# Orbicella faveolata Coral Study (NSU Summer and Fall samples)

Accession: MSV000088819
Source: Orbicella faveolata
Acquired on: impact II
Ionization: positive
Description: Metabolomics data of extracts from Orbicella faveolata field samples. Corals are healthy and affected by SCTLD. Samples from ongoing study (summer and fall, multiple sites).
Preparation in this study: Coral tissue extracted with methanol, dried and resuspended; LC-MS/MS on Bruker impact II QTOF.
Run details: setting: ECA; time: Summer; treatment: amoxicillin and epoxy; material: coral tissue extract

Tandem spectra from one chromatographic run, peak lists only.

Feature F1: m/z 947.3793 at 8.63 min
70.0657[26]|86.0966[99]|120.0815[100]

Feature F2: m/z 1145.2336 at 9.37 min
169.0979[3]|277.1189[22]|474.1877[56]|616.2986[11]|1145.2314[100]

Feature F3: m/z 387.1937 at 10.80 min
83.0499[12]|175.0159[100]|227.0473[5]|331.1302[45]|387.1928[35]

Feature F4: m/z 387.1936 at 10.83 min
83.0499[12]|175.0157[100]|231.0792[5]|331.1306[45]|387.1931[34]

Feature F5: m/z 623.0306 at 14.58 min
184.0736[100]|331.9532[36]|393.9704[62]|540.0057[89]

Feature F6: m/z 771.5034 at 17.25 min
91.0541[4]|95.0860[3]|105.0702[3]|119.0856[3]|124.9996[2]|133.1013[3]|145.1010[3]|161.1326[4]|171.1172[2]|184.0733[100]|241.1956[3]|333.2429[15]|609.4510[5]|768.5847[5]

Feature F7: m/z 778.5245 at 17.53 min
86.0969[4]|119.0853[4]|184.0733[100]|262.2530[35]|500.4820[9]|518.4929[28]|760.5090[8]

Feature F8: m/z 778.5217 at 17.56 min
86.0962[4]|184.0734[100]|262.2531[24]|500.4820[10]|518.4910[30]|760.5093[9]

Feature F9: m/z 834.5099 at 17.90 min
86.0969[4]|137.0598[15]|184.0737[100]|277.1802[69]|617.4770[10]|649.5031[8]|802.4871[8]|832.5820[10]|834.5115[33]

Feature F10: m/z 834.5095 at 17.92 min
86.0968[3]|111.0446[4]|137.0596[18]|184.0736[100]|249.1857[17]|277.1801[82]|617.4771[11]|649.5013[10]|802.4844[9]|832.5828[10]|834.5107[36]

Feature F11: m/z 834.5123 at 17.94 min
86.0972[3]|111.0439[4]|124.9998[4]|137.0597[25]|184.0733[96]|249.1853[21]|277.1797[100]|341.3052[7]|617.4781[10]|649.5027[11]|802.4847[11]|832.5817[10]|834.5105[48]

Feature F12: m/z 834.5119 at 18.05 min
86.0964[3]|104.1072[3]|111.0445[3]|125.0001[2]|137.0599[20]|138.0624[2]|184.0733[63]|203.1798[3]|231.1746[9]|249.1849[20]|277.1798[100]|341.3050[5]|351.2178[4]|617.4772[12]|649.5026[10]|802.4843[9]|832.5815[7]|834.5096[37]
